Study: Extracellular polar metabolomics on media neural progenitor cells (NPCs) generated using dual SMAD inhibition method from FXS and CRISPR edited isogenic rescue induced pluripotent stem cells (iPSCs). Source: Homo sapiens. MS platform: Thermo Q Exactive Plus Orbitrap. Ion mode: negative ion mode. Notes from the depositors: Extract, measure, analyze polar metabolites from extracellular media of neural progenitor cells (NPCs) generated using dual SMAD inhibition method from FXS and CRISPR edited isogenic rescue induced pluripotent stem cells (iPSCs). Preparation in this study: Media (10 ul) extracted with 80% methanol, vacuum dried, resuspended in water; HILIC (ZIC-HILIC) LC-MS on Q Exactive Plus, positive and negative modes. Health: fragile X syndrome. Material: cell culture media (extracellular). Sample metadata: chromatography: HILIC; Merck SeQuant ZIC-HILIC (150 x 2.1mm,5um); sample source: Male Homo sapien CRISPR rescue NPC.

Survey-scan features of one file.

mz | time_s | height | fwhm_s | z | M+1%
158.071 | 615 | 6.7e4 | 29 | - | -
217.072 | 615 | 5.9e4 | 9 | - | -
425.081 | 616 | 1.7e5 | 13 | - | -
170.081 | 617 | 8.0e4 | 79 | - | -
217.109 | 617 | 5.6e4 | 20 | - | -
172.964 | 618 | 1.3e5 | 7 | - | -
110.043 | 618 | 6.3e4 | 10 | - | -
126.018 | 618 | 6.3e4 | 20 | - | -
219.562 | 620 | 4.2e5 | 11 | 2 | 18
172.950 | 620 | 1.3e5 | 6 | - | -
441.136 | 621 | 5.4e5 | 11 | 1 | 15
175.953 | 621 | 9.4e4 | 121 | - | -
138.030 | 621 | 9.3e4 | 11 | - | -
176.046 | 621 | 8.7e4 | 10 | - | -
366.886 | 621 | 8.2e4 | 33 | - | -
114.027 | 621 | 6.9e4 | 19 | - | -
212.937 | 621 | 6.5e4 | 62 | - | -
155.045 | 621 | 6.2e4 | 6 | - | -
131.090 | 621 | 6.1e4 | 9 | - | -
366.053 | 621 | 5.8e4 | 98 | - | -
75.007 | 622 | 6.3e5 | 10 | - | -
172.964 | 622 | 1.3e5 | 7 | - | -
201.964 | 622 | 8.4e4 | 13 | - | -
154.953 | 622 | 6.0e4 | 24 | - | -
94.991 | 624 | 2.1e5 | 4 | - | -
91.029 | 627 | 5.3e5 | 10 | - | -
135.030 | 627 | 1.1e5 | 20 | - | -
150.041 | 627 | 5.9e4 | 10 | - | -
172.969 | 628 | 8.6e4 | 9 | - | -
235.921 | 628 | 7.7e4 | 103 | - | -
147.055 | 628 | 6.3e4 | 9 | - | -
94.991 | 630 | 2.2e5 | 7 | - | -
172.949 | 630 | 1.5e5 | 19 | - | -
162.959 | 630 | 1.1e5 | 99 | - | -
94.976 | 631 | 2.2e5 | 10 | - | -
168.980 | 631 | 9.1e4 | 14 | - | -
101.023 | 633 | 6.9e5 | 6 | - | -
146.035 | 633 | 2.2e5 | 24 | - | -
328.925 | 633 | 9.3e4 | 115 | - | -
96.055 | 633 | 8.9e4 | 9 | - | -
117.054 | 633 | 7.1e4 | 20 | - | -
392.863 | 634 | 8.0e4 | 98 | 1 | 17
256.991 | 634 | 6.4e4 | 27 | - | -
196.935 | 634 | 6.4e4 | 23 | - | -
132.037 | 634 | 6.2e4 | 7 | - | -
112.050 | 635 | 1.8e5 | 17 | - | -
162.077 | 635 | 8.7e4 | 20 | - | -
201.135 | 637 | 7.5e4 | 9 | - | -
220.101 | 637 | 6.9e4 | 12 | - | -
150.937 | 637 | 6.6e4 | 7 | - | -
133.991 | 637 | 6.1e4 | 55 | - | -
121.051 | 638 | 6.4e5 | 10 | - | -
120.056 | 638 | 5.4e5 | 46 | - | -
172.965 | 638 | 1.3e5 | 12 | - | -
133.059 | 638 | 1.1e5 | 10 | - | -
372.866 | 638 | 9.9e4 | 124 | - | -
158.071 | 638 | 8.4e4 | 10 | - | -
213.077 | 638 | 7.3e4 | 10 | - | -
185.046 | 638 | 6.5e4 | 23 | - | -
177.041 | 638 | 5.9e4 | 7 | - | -
113.023 | 640 | 7.4e5 | 7 | - | -
122.035 | 640 | 7.3e5 | 12 | - | -
136.050 | 640 | 6.6e5 | 12 | - | -
157.051 | 640 | 5.6e5 | 10 | - | -
159.067 | 640 | 4.6e5 | 10 | - | -
133.051 | 640 | 4.5e5 | 9 | - | -
175.062 | 640 | 4.4e5 | 10 | - | -
108.019 | 640 | 4.3e5 | 7 | - | -
162.066 | 640 | 3.1e5 | 22 | - | -
146.071 | 640 | 2.1e5 | 12 | - | -
160.051 | 640 | 2.0e5 | 10 | - | -
158.046 | 640 | 1.8e5 | 9 | - | -
134.071 | 640 | 1.7e5 | 9 | - | -
135.030 | 640 | 1.7e5 | 9 | - | -
135.055 | 640 | 1.6e5 | 12 | - | -
108.038 | 640 | 1.6e5 | 10 | - | -
160.062 | 640 | 1.5e5 | 22 | - | -
183.067 | 640 | 1.4e5 | 10 | - | -
116.024 | 640 | 1.4e5 | 22 | - | -
150.030 | 640 | 1.3e5 | 23 | - | -
161.082 | 640 | 1.3e5 | 7 | - | -
200.093 | 640 | 1.3e5 | 10 | - | -
191.093 | 640 | 1.2e5 | 7 | - | -
172.969 | 640 | 1.2e5 | 9 | - | -
132.019 | 640 | 1.2e5 | 10 | - | -
191.056 | 640 | 1.1e5 | 12 | - | -
120.019 | 640 | 1.1e5 | 12 | - | -
196.062 | 640 | 1.1e5 | 9 | - | -
205.072 | 640 | 1.1e5 | 6 | - | -
178.061 | 640 | 1.1e5 | 9 | - | -
156.056 | 640 | 1.0e5 | 7 | - | -
199.062 | 640 | 1.0e5 | 27 | - | -
200.057 | 640 | 1.0e5 | 12 | - | -
140.045 | 640 | 9.8e4 | 6 | - | -
204.088 | 640 | 9.3e4 | 9 | - | -
211.073 | 640 | 9.3e4 | 9 | - | -
165.077 | 640 | 9.1e4 | 10 | - | -
158.035 | 640 | 8.9e4 | 6 | - | -
176.046 | 640 | 8.1e4 | 10 | - | -
118.003 | 640 | 7.8e4 | 10 | - | -
162.030 | 640 | 7.5e4 | 10 | - | -
167.057 | 640 | 6.1e4 | 10 | - | -
165.066 | 640 | 5.8e4 | 23 | - | -
307.151 | 640 | 1.1e5 | 16 | 1 | 11
94.976 | 641 | 2.0e5 | 16 | - | -
95.012 | 641 | 7.7e4 | 16 | - | -
94.984 | 641 | 7.3e4 | 13 | - | -
411.090 | 643 | 1.2e5 | 12 | - | -
91.029 | 644 | 4.0e5 | 6 | - | -
139.006 | 644 | 2.6e5 | 13 | - | -
140.034 | 644 | 7.3e4 | 45 | - | -
466.869 | 644 | 1.7e5 | 4 | 1 | 28
544.847 | 644 | 1.2e5 | 5 | 1 | 24
640.835 | 644 | 9.2e4 | 4 | - | -
88.987 | 646 | 4.9e5 | 9 | - | -
297.153 | 646 | 4.3e5 | 7 | 1 | 16
339.200 | 646 | 3.6e5 | 10 | - | -
562.857 | 646 | 2.9e5 | 4 | 1 | 33
118.941 | 646 | 2.2e5 | 6 | - | -
336.899 | 646 | 2.1e5 | 4 | 1 | 19
388.892 | 646 | 1.9e5 | 4 | 1 | 29
142.980 | 646 | 1.7e5 | 6 | - | -
139.937 | 646 | 1.6e5 | 4 | - | -
259.013 | 646 | 1.5e5 | 22 | - | -
474.843 | 646 | 1.2e5 | 4 | 1 | 37
109.941 | 646 | 1.2e5 | 6 | - | -
396.865 | 646 | 1.1e5 | 4 | 1 | 24
499.150 | 646 | 9.5e4 | 7 | 1 | 36
485.134 | 646 | 9.4e4 | 7 | 1 | 28
288.950 | 646 | 8.2e4 | 12 | - | -
200.986 | 646 | 7.4e4 | 10 | - | -
340.931 | 646 | 7.0e4 | 4 | - | -
314.889 | 646 | 6.9e4 | 7 | - | -
258.921 | 646 | 6.6e4 | 55 | - | -
335.902 | 646 | 5.7e4 | 4 | - | -
426.880 | 646 | 2.9e5 | 4 | 1 | 19
254.991 | 646 | 1.8e5 | 7 | - | -
248.080 | 646 | 1.5e5 | 6 | 2 | 25
504.858 | 646 | 7.6e4 | 3 | - | -
234.914 | 646 | 6.7e4 | 5 | - | -
80.964 | 647 | 5.6e5 | 75 | - | -
79.956 | 647 | 3.1e5 | 4 | - | -
349.902 | 647 | 1.9e5 | 4 | - | -
271.925 | 647 | 1.5e5 | 3 | - | -
408.870 | 647 | 1.4e5 | 4 | - | -
611.145 | 647 | 5.7e4 | 12 | 1 | 26
253.914 | 647 | 7.2e5 | 14 | - | -
75.007 | 648 | 6.2e5 | 9 | - | -
272.922 | 648 | 1.1e5 | 6 | - | -
152.917 | 648 | 9.2e4 | 17 | - | -
238.879 | 648 | 5.8e4 | 13 | - | -
255.910 | 648 | 5.7e4 | 6 | - | -
140.965 | 650 | 1.0e5 | 12 | - | -
79.956 | 651 | 5.2e5 | 7 | - | -
195.926 | 651 | 1.7e5 | 7 | - | -
218.905 | 651 | 1.4e5 | 12 | - | -
158.035 | 651 | 1.1e5 | 10 | - | -
149.035 | 651 | 8.9e4 | 7 | - | -
450.791 | 651 | 7.6e4 | 9 | - | -
122.043 | 651 | 6.0e4 | 16 | - | -
241.072 | 651 | 5.7e4 | 4 | - | -
314.862 | 652 | 2.4e5 | 10 | - | -
456.808 | 652 | 8.7e4 | 11 | - | -
434.813 | 652 | 7.6e4 | 10 | 1 | 16
131.035 | 653 | 6.3e5 | 7 | 1 | 11
120.055 | 653 | 4.8e5 | 12 | - | -
118.941 | 653 | 4.2e5 | 16 | - | -
156.926 | 653 | 3.5e5 | 9 | - | -
236.883 | 653 | 3.0e5 | 7 | - | -
336.859 | 653 | 2.4e5 | 10 | - | -
196.931 | 653 | 1.8e5 | 9 | - | -
176.916 | 653 | 1.8e5 | 9 | - | -
254.894 | 653 | 1.6e5 | 7 | - | -
330.842 | 653 | 1.5e5 | 9 | - | -
188.057 | 653 | 1.4e5 | 20 | - | -
147.030 | 653 | 1.2e5 | 13 | - | -
142.040 | 653 | 1.1e5 | 9 | - | -
151.061 | 653 | 1.0e5 | 9 | - | -
169.051 | 653 | 9.9e4 | 7 | - | -
259.839 | 653 | 9.4e4 | 6 | - | -
136.039 | 653 | 9.0e4 | 6 | - | -
191.093 | 653 | 8.9e4 | 19 | - | -
153.030 | 653 | 7.8e4 | 14 | - | -
165.040 | 653 | 7.2e4 | 49 | - | -
232.874 | 653 | 7.0e4 | 13 | - | -
212.057 | 653 | 6.9e4 | 7 | - | -
97.181 | 653 | 6.5e4 | 7 | - | -
141.066 | 653 | 6.5e4 | 6 | - | -
153.066 | 653 | 6.2e4 | 10 | - | -
82.028 | 654 | 6.2e5 | 13 | - | -
133.051 | 654 | 5.7e5 | 7 | - | -
108.019 | 654 | 4.4e5 | 10 | - | -
95.024 | 654 | 3.8e5 | 10 | - | -
111.055 | 654 | 1.5e5 | 12 | - | -
218.944 | 654 | 1.2e5 | 12 | - | -
140.045 | 654 | 1.2e5 | 9 | - | -
110.043 | 654 | 9.0e4 | 13 | - | -
136.939 | 654 | 8.9e4 | 14 | - | -
137.046 | 654 | 8.5e4 | 7 | - | -
182.046 | 654 | 8.0e4 | 9 | - | -
